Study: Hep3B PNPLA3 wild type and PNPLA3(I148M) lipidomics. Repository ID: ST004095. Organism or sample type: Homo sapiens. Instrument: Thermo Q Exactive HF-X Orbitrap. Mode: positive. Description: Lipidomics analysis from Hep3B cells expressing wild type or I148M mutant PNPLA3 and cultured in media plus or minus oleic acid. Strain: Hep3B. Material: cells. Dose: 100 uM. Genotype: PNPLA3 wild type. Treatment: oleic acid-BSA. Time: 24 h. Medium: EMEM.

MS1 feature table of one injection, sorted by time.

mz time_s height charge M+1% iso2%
468.390 1314 7.1e5 - - -
527.435 1314 6.0e5 - - -
603.535 1315 7.3e6 1 42 18
1007.841 1315 6.9e6 1 65 29
1028.959 1315 3.5e6 1 91 -
246.723 1315 1.8e6 - - -
658.596 1315 1.7e6 - - -
246.730 1315 1.4e6 - - -
1026.941 1315 1.2e6 - - -
246.974 1315 1.0e6 - - -
246.981 1315 9.7e5 - - -
686.657 1315 9.3e5 - - -
977.906 1316 4.6e6 - - -
996.041 1316 4.2e6 - - -
997.058 1316 3.3e6 - - -
978.896 1316 3.1e6 - - -
969.660 1316 2.8e6 - - -
1027.939 1316 2.2e6 - - -
684.612 1316 2.2e6 - - -
953.236 1316 1.7e6 - - -
970.679 1316 1.7e6 - - -
987.474 1316 1.3e6 - - -
384.326 1316 1.2e6 - - -
628.499 1316 1.1e6 - - -
214.450 1317 2.3e6 - - -
1626.513 1317 1.5e6 - - -
556.442 1317 9.1e5 - - -
408.368 1317 7.8e5 - - -
577.519 1318 7.6e6 1 44 12
981.824 1318 5.5e6 1 66 20
666.602 1318 2.4e6 - - -
700.607 1318 1.9e6 - - -
1000.914 1318 1.4e6 - - -
1335.266 1318 1.3e6 1 114 -
240.226 1318 1.3e6 - - -
240.219 1318 1.2e6 - - -
932.864 1318 9.1e5 - - -
240.477 1318 9.0e5 - - -
1877.741 1319 3.4e6 1 145 98
371.368 1319 2.1e6 - - -
1321.249 1319 1.8e6 1 121 93
717.614 1319 1.1e6 - - -
1600.502 1319 9.2e5 - - -
397.383 1319 8.8e5 - - -
452.395 1319 8.7e5 - - -
961.440 1319 8.3e5 - - -
672.525 1319 6.8e5 - - -
551.503 1320 2.7e6 1 41 -
1295.234 1320 1.8e6 1 127 -
719.649 1320 1.2e6 - - -
644.494 1320 8.1e5 - - -
716.552 1320 6.2e5 - - -
703.626 1321 5.9e6 - - -
669.625 1321 1.1e6 - - -
633.582 1321 1.1e6 1 65 -
702.538 1321 1.0e6 - - -
512.416 1321 9.4e5 - - -
1017.879 1321 9.3e5 1 76 -
713.653 1321 9.1e5 1 62 -
1027.914 1321 7.8e5 1 88 -
1068.953 1321 7.0e5 - - -
1005.858 1321 6.6e5 - - -
904.828 1322 1.4e6 - - -
777.652 1322 1.2e6 - - -
926.583 1322 1.0e6 - - -
352.246 1322 8.4e5 - - -
927.569 1322 7.7e5 - - -
930.847 1322 7.0e5 1 87 -
1690.545 1322 6.8e5 - - -
935.993 1323 1.1e6 - - -
935.772 1323 1.0e6 - - -
943.296 1323 1.0e6 1 72 -
852.798 1323 7.1e5 - - -
1715.562 1323 6.8e5 1 140 -
990.906 1323 6.4e6 1 54 26
955.809 1323 2.9e6 1 78 30
798.712 1323 2.2e6 1 47 26
1851.728 1323 1.5e6 1 117 88
761.697 1323 5.8e5 - - -
1038.941 1324 5.1e6 1 83 -
1064.958 1324 4.4e6 1 72 -
635.597 1324 3.7e6 1 38 -
666.658 1324 2.0e6 - - -
607.566 1324 1.5e6 1 39 -
1825.708 1324 8.8e5 1 119 89
575.503 1324 6.8e5 1 40 -
913.819 1325 5.0e6 1 72 23
929.792 1325 1.3e6 1 79 -
549.487 1325 9.0e5 1 44 -
690.647 1325 6.4e5 - - -
546.285 1326 7.3e5 - - -
739.703 1326 7.1e5 - - -
290.269 1326 6.4e5 - - -
1005.884 1327 2.7e6 1 63 27
1027.943 1327 1.8e6 1 76 28
1056.952 1327 1.3e6 1 74 45
760.584 1327 1.1e6 - - -
1021.857 1327 8.2e5 1 51 -
1050.943 1327 7.4e5 1 76 -
1295.235 1328 1.9e6 1 120 49
